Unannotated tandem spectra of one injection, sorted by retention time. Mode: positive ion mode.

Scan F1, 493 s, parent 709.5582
intense, above 25% of base peak: 184.072 / 353.267 / 379.279. moderate, 5-25%: 185.078 / 354.271 / 355.270 / 380.285. faint, below 5%: 200.033 / 351.242 / 381.276.

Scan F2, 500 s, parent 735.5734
intense, above 25% of base peak: 184.073 / 379.281. moderate, 5-25%: 380.285. faint, below 5%: 185.075 / 381.288.

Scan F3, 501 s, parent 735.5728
intense, above 25% of base peak: 184.072 / 379.282. moderate, 5-25%: 185.077 / 380.287. faint, below 5%: 381.289.

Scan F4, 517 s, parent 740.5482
intense, above 25% of base peak: 184.072 / 309.276. moderate, 5-25%: 98.103 / 133.085 / 177.169 / 240.156 / 247.239 / 306.271 / 310.286 / 603.528.

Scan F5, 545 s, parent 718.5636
intense, above 25% of base peak: 184.074. moderate, 5-25%: 125.081 / 184.035 / 185.077. faint, below 5%: 282.281.

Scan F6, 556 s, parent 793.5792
intense, above 25% of base peak: 184.073. moderate, 5-25%: 185.081 / 605.544 / 606.561 / 651.525. faint, below 5%: 91.055 / 479.302 / 652.540 / 655.557 / 656.563.

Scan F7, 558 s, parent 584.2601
intense, above 25% of base peak: 299.138. moderate, 5-25%: 269.103 / 286.131 / 300.140. faint, below 5%: 211.082 / 227.118 / 227.143 / 287.131 / 312.142 / 558.042.

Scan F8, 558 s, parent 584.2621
intense, above 25% of base peak: 286.129 / 299.138. moderate, 5-25%: 227.115 / 271.108 / 300.141. faint, below 5%: 268.125 / 271.146 / 284.117 / 287.137 / 301.147.

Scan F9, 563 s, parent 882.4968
intense, above 25% of base peak: 284.001 / 305.980. moderate, 5-25%: 184.071 / 266.990 / 267.997 / 285.000 / 306.978 / 562.249 / 880.471 / 882.490.

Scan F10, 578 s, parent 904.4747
intense, above 25% of base peak: 268.004 / 283.999 / 305.981. moderate, 5-25%: 184.069 / 267.978 / 269.008 / 284.996 / 289.988 / 627.537 / 904.466.

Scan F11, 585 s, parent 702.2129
intense, above 25% of base peak: 184.073 / 223.063 / 285.007 / 299.058 / 355.068 / 356.071 / 359.028 / 429.082. moderate, 5-25%: 224.061 / 297.085.

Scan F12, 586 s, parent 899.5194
intense, above 25% of base peak: 184.072 / 268.003 / 283.997. moderate, 5-25%: 104.109 / 281.995 / 284.993 / 322.006 / 562.254 / 563.266 / 599.503.

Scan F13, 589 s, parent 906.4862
intense, above 25% of base peak: 268.000 / 284.000 / 305.981. moderate, 5-25%: 184.075 / 269.011 / 284.991 / 306.978 / 307.985 / 341.305 / 904.477.

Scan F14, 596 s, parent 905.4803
intense, above 25% of base peak: 268.003 / 283.996 / 305.980. moderate, 5-25%: 184.071 / 269.002 / 285.006 / 303.983 / 306.988 / 307.989 / 905.475.

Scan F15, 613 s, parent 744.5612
intense, above 25% of base peak: 184.073. moderate, 5-25%: 109.102 / 167.051 / 225.044 / 292.295 / 299.060 / 300.066 / 359.032 / 601.499 / 603.526.

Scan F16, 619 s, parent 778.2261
intense, above 25% of base peak: 184.072. moderate, 5-25%: 297.087 / 300.061 / 355.070 / 371.100 / 385.274 / 386.254 / 387.283 / 429.100 / 445.114.

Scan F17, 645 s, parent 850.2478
intense, above 25% of base peak: 299.062 / 355.071 / 356.073 / 359.030 / 371.100 / 373.088 / 429.085. moderate, 5-25%: 223.066 / 357.065 / 445.117.

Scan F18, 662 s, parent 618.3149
intense, above 25% of base peak: 333.060 / 393.969 / 413.966 / 415.980 / 475.993 / 477.987 / 521.233 / 540.009 / 558.027 / 559.502.

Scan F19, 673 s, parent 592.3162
intense, above 25% of base peak: 142.938. moderate, 5-25%: 192.997 / 305.127 / 511.279 / 512.290 / 513.291. faint, below 5%: 143.954.

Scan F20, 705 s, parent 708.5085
intense, above 25% of base peak: 495.261 / 551.327 / 552.323 / 607.385 / 608.394 / 663.446. moderate, 5-25%: 184.067 / 222.875 / 496.274 / 664.457.

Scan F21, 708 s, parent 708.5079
intense, above 25% of base peak: 495.263 / 551.325 / 552.327 / 607.385 / 608.389 / 663.445. moderate, 5-25%: 439.201 / 496.264 / 609.399 / 664.448.

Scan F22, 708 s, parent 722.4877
intense, above 25% of base peak: 495.267 / 551.335 / 607.395 / 608.403 / 663.463 / 664.461 / 685.438. moderate, 5-25%: 142.938 / 552.332 / 686.434.

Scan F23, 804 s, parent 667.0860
intense, above 25% of base peak: 622.029. moderate, 5-25%: 539.999 / 621.938 / 623.031. faint, below 5%: 184.079 / 248.899 / 402.734 / 451.340 / 455.999 / 539.577.

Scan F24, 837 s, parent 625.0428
intense, above 25% of base peak: 622.029 / 623.033. moderate, 5-25%: 393.973 / 477.989 / 540.005. faint, below 5%: 331.954 / 455.987 / 475.993 / 541.013 / 558.021.

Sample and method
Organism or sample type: Mus musculus
Instrument: maXis
This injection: material: esophagus; treatment: gavage of phenylalanocholic, leucocholic and tyrosocholic acid mix; background: antibiotic treated (ampicillin, vancomycin, neomycin, metronidazole); health: healthy; extract: methanol-water (7:3); method: C18 reverse phase, ESI positive, maXis Impact HD
Title: Antibiotic Mice All Tissue
Accession: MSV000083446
